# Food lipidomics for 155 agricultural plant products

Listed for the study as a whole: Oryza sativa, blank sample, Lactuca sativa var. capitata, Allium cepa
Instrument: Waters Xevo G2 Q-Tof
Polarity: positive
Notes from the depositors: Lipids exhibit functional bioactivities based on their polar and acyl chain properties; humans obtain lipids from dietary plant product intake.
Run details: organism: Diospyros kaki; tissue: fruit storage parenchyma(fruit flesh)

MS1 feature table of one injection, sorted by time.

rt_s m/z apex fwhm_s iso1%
563 279.090 3.4e2 1 -
564 905.836 7.4e2 5 -
564 931.846 5.1e2 1 -
564 427.379 4.9e2 2 -
564 279.164 3.3e2 3 -
564 157.130 2.7e2 3 -
564 207.162 2.4e2 2 -
564 763.631 5.7e2 2 -
564 111.094 3.8e2 4 -
565 125.108 4.2e2 2 -
565 142.123 2.8e2 2 -
565 183.149 3.9e2 5 -
566 736.703 5.4e2 5 -
566 301.209 4.7e2 2 -
566 735.670 3.7e2 1 -
566 151.123 4.7e2 6 -
566 736.684 3.7e2 2 -
566 155.118 3.4e2 6 -
566 279.156 2.6e2 3 -
567 930.857 3.9e2 3 -
567 226.191 3.2e2 2 -
567 219.173 2.3e2 6 -
567 762.617 6.2e2 4 -
567 1048.845 2.4e2 3 -
567 775.625 6.3e2 2 -
567 722.664 3.8e2 3 -
567 149.936 3.4e2 2 -
567 904.831 2.4e2 2 -
567 371.314 2.5e2 2 -
568 301.213 4.3e2 2 -
568 427.380 3.5e2 5 -
568 111.090 3.6e2 2 -
569 129.103 5.1e2 5 -
569 878.817 2.6e2 4 -
569 788.626 4.1e2 1 -
569 866.817 3.6e2 2 -
569 150.026 2.8e2 1 -
569 183.142 4.4e2 1 -
569 930.843 3.6e2 3 -
569 428.385 3.0e2 2 -
